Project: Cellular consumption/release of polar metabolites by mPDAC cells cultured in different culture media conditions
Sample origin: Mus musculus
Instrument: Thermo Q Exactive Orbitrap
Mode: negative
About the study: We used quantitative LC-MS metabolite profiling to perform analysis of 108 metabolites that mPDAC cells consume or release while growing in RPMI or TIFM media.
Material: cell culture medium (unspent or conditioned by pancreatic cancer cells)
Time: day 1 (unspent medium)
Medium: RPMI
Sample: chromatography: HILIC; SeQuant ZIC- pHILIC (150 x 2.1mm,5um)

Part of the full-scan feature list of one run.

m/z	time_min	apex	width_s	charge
76.971	12.54	2.2e5	5	-
208.936	12.56	4.5e5	34	-
154.949	12.56	3.0e5	39	-
262.955	12.61	2.7e5	17	-
96.961	12.63	2.1e6	4	-
98.957	12.67	2.5e5	4	-
270.927	12.71	5.7e6	12	-
348.905	12.71	1.2e6	12	1
271.927	12.71	5.9e5	11	1
272.924	12.71	5.7e5	12	-
96.961	12.73	8.9e6	10	-
174.939	12.73	2.0e6	9	-
252.917	12.73	1.3e6	10	-
98.957	12.73	3.2e5	9	-
330.895	12.73	2.6e5	10	1
194.929	12.75	3.5e6	6	-
138.972	12.75	3.9e5	12	-
196.925	12.75	2.9e5	6	-
104.000	12.77	6.3e5	5	-
179.031	12.77	5.0e5	13	-
173.010	12.77	2.2e5	13	1
96.970	12.79	1.3e6	122	-
301.016	12.79	8.5e5	11	-
378.994	12.79	7.2e5	10	1
294.996	12.79	2.2e5	11	-
94.981	12.81	8.7e6	15	-
98.968	12.81	2.6e5	13	-
197.041	12.83	2.6e7	12	1
191.021	12.83	6.3e6	13	1
196.038	12.83	1.0e6	12	-
116.026	12.83	5.0e5	12	-
104.000	12.87	6.3e5	22	-
212.060	12.89	4.6e6	10	-
95.981	12.95	4.3e5	81	-
98.968	12.99	2.6e5	31	-
94.981	13.01	1.0e7	13	-
76.971	13.01	2.9e5	21	-
131.083	13.03	5.8e5	17	1
136.100	13.03	3.7e5	18	-
172.959	13.05	7.8e6	13	1
94.981	13.07	9.7e6	7	-
94.981	13.15	9.6e6	5	-
76.971	13.17	2.9e5	11	-
104.000	13.23	6.1e5	5	-
104.000	13.29	6.3e5	6	-
208.936	13.33	6.5e5	64	-
210.933	13.33	2.5e5	65	-
172.959	13.35	6.4e6	11	-
310.904	13.43	4.4e5	93	-
104.000	13.45	5.1e5	7	-
100.986	13.45	4.6e5	9	-
94.981	13.47	9.7e6	10	-
98.968	13.49	2.4e5	187	-
100.986	13.51	4.6e5	17	-
134.037	13.53	3.5e5	12	-
179.031	13.55	3.6e5	12	-
84.010	13.70	1.8e6	16	-
104.000	13.82	5.1e5	16	-
76.971	13.84	2.7e5	40	-
172.959	13.88	7.4e6	28	-
95.981	13.94	4.7e5	47	-
94.981	13.96	1.1e7	17	1
172.959	13.96	9.0e6	5	-
145.099	13.96	1.2e6	6	-
84.010	14.00	1.7e6	10	-
235.955	14.00	5.7e5	95	-
76.971	14.00	3.1e5	7	-
94.981	14.02	1.1e7	7	-
95.981	14.02	4.6e5	7	-
145.099	14.04	1.6e6	5	-
319.066	14.08	4.3e5	19	-
104.000	14.10	5.0e5	5	-
94.981	14.12	1.1e7	14	-
100.986	14.12	4.7e5	22	-
95.981	14.12	4.6e5	20	-
76.971	14.14	3.2e5	10	-
96.978	14.14	3.1e5	143	-
104.000	14.16	4.6e5	14	-
272.885	14.36	2.6e5	25	-
104.000	14.40	4.6e5	26	-
232.926	14.42	1.5e6	97	-
95.981	14.42	5.1e5	8	-
94.981	14.44	1.2e7	12	-
172.959	14.44	1.0e7	12	-
76.971	14.44	3.5e5	24	-
233.926	14.44	2.3e5	98	-
131.083	14.58	7.7e5	10	1
95.981	14.60	4.8e5	17	-
84.010	14.62	1.8e6	8	-
173.106	14.64	1.4e7	14	1
179.126	14.64	2.4e6	20	-
195.088	14.64	3.3e5	32	-
347.219	14.64	2.8e5	18	1
369.201	14.66	2.2e5	24	-
96.970	14.72	8.0e5	24	-
96.978	14.74	3.3e5	15	-
172.959	14.76	7.1e6	5	-
84.010	14.76	1.5e6	12	-
116.929	14.80	6.9e5	8	-
84.010	14.84	1.6e6	8	-
95.981	14.84	5.1e5	5	-
104.000	14.86	4.4e5	29	-
76.971	14.86	3.1e5	5	-
172.959	14.88	9.1e6	7	-
116.929	14.90	1.7e6	6	-
76.971	14.92	3.2e5	16	-
94.981	14.94	1.1e7	15	-
100.986	14.96	4.6e5	27	-
94.981	15.19	1.1e7	11	-
95.981	15.19	4.8e5	30	-
76.971	15.19	3.2e5	10	-
196.905	15.19	2.8e5	44	-
117.930	15.19	2.6e5	52	-
84.010	15.21	1.5e6	31	-
76.971	15.33	3.0e5	6	-
350.863	15.33	2.4e5	55	1
273.885	15.35	2.6e5	49	-
194.907	15.37	6.6e6	58	-
116.929	15.37	2.6e6	43	-
272.885	15.37	1.2e6	54	-
195.907	15.37	1.0e6	55	-
104.000	15.37	4.1e5	11	-
192.913	15.37	3.1e5	58	-
172.959	15.46	5.9e6	39	-
96.970	15.46	7.3e5	35	-
94.981	15.48	1.1e7	18	-
76.971	15.52	3.1e5	12	-
95.981	15.60	5.0e5	19	-
76.971	15.64	2.8e5	6	-
100.986	15.66	4.8e5	15	-
116.929	15.70	1.5e6	13	-
96.970	15.76	6.5e5	8	-
94.981	15.78	1.1e7	13	-
100.986	15.84	5.1e5	22	-
76.971	15.86	2.7e5	12	-
95.981	15.94	4.4e5	6	-
172.959	15.96	5.3e6	7	-
116.929	16.06	9.9e5	10	-
94.981	16.20	1.1e7	29	1
100.986	16.20	4.6e5	10	-
116.929	16.22	9.3e5	6	-
96.970	16.24	5.4e5	6	-
76.971	16.24	2.8e5	12	-
84.010	16.26	1.0e6	7	-
172.959	16.35	5.6e6	19	-
95.981	16.35	4.5e5	23	-
